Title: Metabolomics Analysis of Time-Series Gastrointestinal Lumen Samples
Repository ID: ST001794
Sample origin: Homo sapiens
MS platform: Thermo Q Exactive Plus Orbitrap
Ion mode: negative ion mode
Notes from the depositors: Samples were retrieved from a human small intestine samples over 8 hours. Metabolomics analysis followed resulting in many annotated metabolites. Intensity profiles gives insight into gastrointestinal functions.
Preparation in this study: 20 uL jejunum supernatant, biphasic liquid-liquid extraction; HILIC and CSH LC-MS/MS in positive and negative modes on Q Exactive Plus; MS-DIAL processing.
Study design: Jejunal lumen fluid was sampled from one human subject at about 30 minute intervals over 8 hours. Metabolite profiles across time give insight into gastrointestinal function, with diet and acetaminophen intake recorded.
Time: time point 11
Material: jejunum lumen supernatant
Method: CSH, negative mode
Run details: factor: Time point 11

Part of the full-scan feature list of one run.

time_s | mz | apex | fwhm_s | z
93 | 265.2160 | 3.9e5 | 4 | -
93 | 487.1806 | 3.0e5 | 3 | -
93 | 116.0237 | 1.1e5 | 3 | -
94 | 662.3627 | 2.2e5 | 4 | 1
94 | 439.2711 | 2.0e5 | 3 | 1
94 | 200.9484 | 1.4e5 | 12 | -
94 | 325.2732 | 1.2e5 | 3 | -
94 | 566.3439 | 6.1e5 | 3 | 1
94 | 395.2183 | 2.7e5 | 4 | 1
94 | 343.2839 | 2.1e5 | 4 | -
94 | 556.3149 | 1.6e5 | 3 | -
94 | 648.3468 | 1.0e5 | 3 | -
95 | 212.0203 | 7.8e5 | 2 | -
95 | 506.3228 | 1.9e5 | 3 | -
95 | 417.2397 | 1.6e5 | 3 | -
95 | 213.1358 | 1.4e5 | 10 | -
95 | 582.3397 | 1.1e5 | 3 | -
95 | 501.1963 | 3.1e5 | 3 | 1
95 | 135.0341 | 1.8e5 | 3 | -
95 | 423.2189 | 1.7e5 | 4 | -
95 | 365.2050 | 1.1e5 | 2 | -
96 | 236.9700 | 1.0e5 | 3 | -
96 | 409.2333 | 3.7e5 | 3 | 1
96 | 568.3598 | 3.1e5 | 4 | 1
96 | 363.2083 | 2.7e5 | 3 | -
96 | 114.9346 | 1.7e5 | 11 | -
96 | 283.2418 | 1.5e5 | 3 | -
96 | 606.3752 | 1.0e5 | 2 | -
97 | 393.2833 | 1.2e5 | 5 | -
97 | 411.2735 | 1.1e5 | 2 | -
98 | 232.9780 | 4.2e5 | 29 | -
98 | 394.3308 | 3.1e5 | 4 | 1
98 | 396.9290 | 1.7e5 | 10 | -
99 | 212.1330 | 9.9e5 | 4 | -
99 | 135.0340 | 1.9e5 | 4 | -
99 | 116.9707 | 1.7e5 | 8 | -
99 | 299.0047 | 1.2e5 | 6 | -
99 | 142.0394 | 9.3e4 | 6 | -
99 | 272.9206 | 9.2e4 | 5 | -
99 | 436.2813 | 3.9e5 | 4 | -
99 | 314.9263 | 3.1e5 | 26 | -
99 | 487.1804 | 1.3e5 | 3 | -
99 | 336.9085 | 1.1e5 | 5 | -
100 | 212.0142 | 8.7e5 | 7 | -
100 | 409.2035 | 4.4e5 | 4 | 1
100 | 124.9666 | 2.4e5 | 16 | -
100 | 361.2580 | 2.3e5 | 3 | -
100 | 395.2184 | 2.1e5 | 3 | -
100 | 316.9225 | 1.1e5 | 4 | -
100 | 418.9113 | 1.0e5 | 4 | -
100 | 540.3651 | 9.9e4 | 3 | -
100 | 246.9800 | 1.6e5 | 8 | -
100 | 223.0187 | 1.3e5 | 6 | -
100 | 437.2850 | 1.1e5 | 3 | -
101 | 292.8901 | 2.9e5 | 20 | -
101 | 551.3420 | 2.8e5 | 3 | 1
101 | 341.2681 | 2.8e5 | 4 | -
101 | 253.2313 | 2.3e5 | 5 | -
101 | 135.0341 | 2.2e5 | 3 | -
101 | 527.2970 | 2.0e5 | 4 | -
101 | 321.2033 | 1.2e5 | 6 | -
102 | 335.2190 | 7.3e5 | 7 | -
102 | 262.0198 | 1.7e5 | 7 | -
102 | 417.2218 | 1.1e5 | 3 | -
102 | 455.2639 | 4.3e5 | 3 | 1
102 | 489.2758 | 2.0e5 | 4 | 1
102 | 414.8855 | 1.6e5 | 3 | -
102 | 253.1403 | 1.5e5 | 7 | -
102 | 240.8693 | 1.2e5 | 12 | -
102 | 358.9445 | 1.1e5 | 4 | -
103 | 374.8929 | 1.7e5 | 12 | -
103 | 213.0211 | 1.5e5 | 15 | -
103 | 118.9678 | 1.1e5 | 6 | -
103 | 527.3223 | 1.0e5 | 2 | -
103 | 434.8595 | 1.0e5 | 6 | -
103 | 254.9597 | 2.5e5 | 26 | -
103 | 287.9100 | 1.0e5 | 4 | -
103 | 352.9276 | 9.6e4 | 9 | -
103 | 212.0480 | 1.2e5 | 15 | -
103 | 226.0895 | 1.0e5 | 13 | -
104 | 307.2265 | 6.1e5 | 4 | 1
104 | 210.9303 | 5.9e5 | 27 | -
104 | 633.3623 | 2.6e5 | 4 | 1
104 | 336.2222 | 1.9e5 | 6 | -
104 | 439.3629 | 1.3e5 | 3 | -
104 | 140.9995 | 6.3e5 | 2 | -
104 | 286.9106 | 5.4e5 | 26 | -
104 | 349.2036 | 4.5e5 | 7 | -
104 | 214.0645 | 1.6e5 | 5 | -
104 | 311.1753 | 1.2e5 | 2 | -
105 | 215.0031 | 3.1e5 | 28 | -
105 | 234.9194 | 3.1e5 | 27 | -
105 | 212.1058 | 1.1e5 | 3 | -
105 | 331.2658 | 6.7e5 | 14 | 1
105 | 137.0258 | 3.8e5 | 9 | -
105 | 427.1802 | 2.1e5 | 3 | -
105 | 351.1995 | 2.1e5 | 7 | -
105 | 469.2638 | 1.7e5 | 7 | -
105 | 397.2025 | 1.4e5 | 2 | -
105 | 445.2195 | 1.4e5 | 6 | -
105 | 405.2392 | 1.4e5 | 2 | -
105 | 606.3756 | 1.1e5 | 2 | -
105 | 199.1691 | 1.1e5 | 3 | -
105 | 463.3261 | 1.0e5 | 5 | -
105 | 323.2187 | 1.0e5 | 3 | -
106 | 554.3441 | 4.8e5 | 4 | 1
106 | 650.3625 | 1.8e5 | 3 | -
106 | 494.3231 | 1.6e5 | 2 | -
106 | 544.3148 | 1.2e5 | 3 | -
106 | 242.9842 | 1.1e5 | 7 | -
106 | 212.0512 | 2.0e5 | 9 | -
106 | 194.9044 | 1.0e5 | 4 | -
107 | 135.0341 | 2.2e5 | 9 | -
107 | 148.1114 | 1.6e5 | 7 | -
107 | 322.2735 | 4.3e5 | 4 | -
107 | 466.2917 | 3.3e5 | 4 | -
107 | 368.2788 | 2.7e5 | 4 | -
107 | 171.1374 | 1.5e5 | 5 | -
107 | 363.1870 | 1.3e5 | 1 | -
107 | 370.2423 | 1.1e5 | 6 | -
107 | 215.0806 | 1.1e5 | 4 | -
108 | 477.1960 | 6.4e5 | 3 | 1
108 | 399.2191 | 5.9e5 | 3 | 1
108 | 629.4522 | 1.0e5 | 2 | -
108 | 339.2081 | 2.3e5 | 3 | -
108 | 371.2187 | 2.0e5 | 3 | -
108 | 403.2100 | 1.8e5 | 2 | -
108 | 163.1111 | 1.6e5 | 19 | -
108 | 387.2136 | 1.6e5 | 2 | -
108 | 467.2370 | 1.5e5 | 2 | -
108 | 488.2815 | 1.3e5 | 3 | -
109 | 313.2160 | 3.0e5 | 3 | 1
109 | 361.1901 | 3.0e5 | 3 | -
109 | 310.9007 | 2.3e5 | 27 | -
109 | 635.5061 | 1.3e5 | 4 | -
109 | 447.2171 | 1.3e5 | 3 | -
109 | 143.1060 | 1.8e5 | 9 | -
109 | 358.9446 | 1.3e5 | 5 | -
110 | 462.2972 | 1.6e5 | 3 | -
110 | 419.2552 | 1.4e5 | 3 | -
110 | 434.8595 | 9.6e4 | 2 | -
110 | 527.2967 | 4.4e5 | 4 | 1
110 | 551.3416 | 4.3e5 | 4 | 1
110 | 292.9445 | 1.7e5 | 5 | -
110 | 491.3210 | 1.0e5 | 3 | -
111 | 392.3049 | 1.6e5 | 3 | -
111 | 212.1331 | 9.1e5 | 3 | -
111 | 212.0956 | 2.0e5 | 5 | -
111 | 387.2736 | 1.5e5 | 4 | -
111 | 312.8969 | 1.0e5 | 4 | -
112 | 517.3359 | 8.2e5 | 3 | 1
112 | 563.3413 | 4.7e5 | 3 | 1
112 | 580.3313 | 3.1e5 | 3 | -
112 | 659.3601 | 2.4e5 | 3 | -
112 | 415.3048 | 1.6e5 | 7 | -
112 | 220.0187 | 1.2e5 | 7 | -
112 | 233.9228 | 2.1e5 | 27 | -
113 | 137.0258 | 3.9e5 | 5 | -
113 | 323.2190 | 1.4e5 | 2 | -
113 | 316.9224 | 9.4e4 | 5 | -
114 | 234.9742 | 3.2e5 | 69 | -
114 | 256.2350 | 2.2e5 | 7 | -
114 | 178.9434 | 1.3e5 | 2 | -
114 | 339.1986 | 1.2e5 | 3 | -
114 | 211.2256 | 2.1e5 | 2 | -
115 | 345.2399 | 3.2e5 | 4 | -
115 | 337.1902 | 9.3e5 | 4 | -
115 | 325.2369 | 8.6e5 | 3 | -
115 | 663.4555 | 7.6e5 | 3 | -
115 | 280.1523 | 6.8e5 | 3 | -
115 | 464.2814 | 6.6e5 | 4 | -
115 | 315.2081 | 5.2e5 | 2 | -
115 | 455.1923 | 4.1e5 | 3 | -
115 | 339.1871 | 3.6e5 | 4 | -
115 | 363.2139 | 3.3e5 | 4 | -
115 | 135.0342 | 2.6e5 | 15 | -
115 | 505.3728 | 1.6e5 | 6 | -
116 | 140.9995 | 8.6e5 | 33 | -
116 | 429.2211 | 1.6e5 | 4 | -
116 | 343.2442 | 5.5e5 | 3 | -
116 | 612.5080 | 5.7e5 | 4 | -
116 | 437.2198 | 4.7e5 | 4 | -
116 | 583.4593 | 4.6e5 | 2 | -
116 | 280.5210 | 4.3e5 | 4 | -
116 | 277.9508 | 4.2e5 | 4 | -
116 | 363.2405 | 3.5e5 | 2 | -
117 | 212.0580 | 6.3e5 | 89 | -
117 | 293.1746 | 4.4e5 | 4 | -
118 | 156.9956 | 2.8e5 | 6 | -
118 | 212.9261 | 2.7e5 | 9 | -
118 | 211.2264 | 1.8e5 | 2 | -
119 | 353.0864 | 2.0e5 | 14 | -
119 | 144.9729 | 1.3e5 | 12 | -
120 | 126.9996 | 3.3e5 | 3 | -
120 | 254.9598 | 2.7e5 | 33 | -
120 | 415.3049 | 1.5e5 | 4 | -
120 | 157.0853 | 1.4e5 | 3 | -
120 | 577.3572 | 7.9e5 | 3 | 1
120 | 582.3751 | 2.0e5 | 3 | -
120 | 517.3359 | 1.6e5 | 3 | -
